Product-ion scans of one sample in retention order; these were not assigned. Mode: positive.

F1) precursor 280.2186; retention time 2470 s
121.030 ... 1000
278.207 ... 986
150.015 ... 726
149.032 ... 699
91.060 ... 507
262.110 ... 479
101.976 ... 356
121.143 ... 178
120.971 ... 110
277.881 ... 96

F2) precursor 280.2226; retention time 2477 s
278.177 ... 1000
149.027 ... 886
168.070 ... 814
121.026 ... 757
262.221 ... 686
80.993 ... 500
124.904 ... 129
229.851 ... 129
277.811 ... 129
265.203 ... 114

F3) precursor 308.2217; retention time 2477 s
263.147 ... 1000
120.073 ... 944
91.048 ... 889
268.149 ... 889
187.025 ... 722
107.897 ... 694
149.020 ... 694
290.986 ... 611
283.130 ... 250

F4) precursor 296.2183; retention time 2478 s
296.220 ... 1000
294.222 ... 886
145.100 ... 580
95.083 ... 545
278.209 ... 489
256.255 ... 409
96.044 ... 398
128.018 ... 318
133.072 ... 295
115.990 ... 193

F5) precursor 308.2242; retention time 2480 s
149.007 ... 1000
293.194 ... 951
107.069 ... 656
291.192 ... 607
306.255 ... 607
155.027 ... 525
266.861 ... 394
293.338 ... 213
95.131 ... 180

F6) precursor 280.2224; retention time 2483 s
121.031 ... 1000
280.226 ... 858
149.016 ... 606
265.089 ... 394
105.036 ... 386
91.051 ... 331
112.046 ... 283
120.046 ... 260
278.127 ... 197
111.039 ... 165

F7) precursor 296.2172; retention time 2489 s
279.206 ... 1000
256.259 ... 982
100.064 ... 836
124.121 ... 782
261.774 ... 291

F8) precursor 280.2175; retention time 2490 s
278.204 ... 1000
146.973 ... 391
109.096 ... 318
121.023 ... 300
100.069 ... 282
214.152 ... 273
278.064 ... 91
95.085 ... 73

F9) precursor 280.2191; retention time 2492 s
85.875 ... 1000
121.019 ... 661
149.043 ... 645
278.222 ... 645
72.958 ... 580
247.863 ... 355
108.044 ... 210

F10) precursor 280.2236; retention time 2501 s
280.219 ... 1000
121.021 ... 622
278.200 ... 433
136.079 ... 415
105.031 ... 311
120.098 ... 268
94.020 ... 262
95.081 ... 244
120.043 ... 232
123.131 ... 195

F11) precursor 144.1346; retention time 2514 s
112.018 ... 1000
101.072 ... 364
84.073 ... 326
126.033 ... 326
98.006 ... 212
113.037 ... 205
118.054 ... 121
90.970 ... 91

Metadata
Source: Bacteria (unidentified marine isolate)
MS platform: micrOTOF-Q II
Study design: Marine bacteria isolates were grown in A1 liquid medium and extracted with ethyl acetate for molecular networking. Isolates are annotated with insecticidal and cytotoxic activity and origin.
Sample: method: C18 reverse phase, ESI positive, micrOTOF-Q II; material: bacterial culture extract; insecticidal activity class: C; medium: A1 liquid medium; extract: ethyl acetate
Data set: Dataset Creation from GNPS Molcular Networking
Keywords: Marine, Bacteria
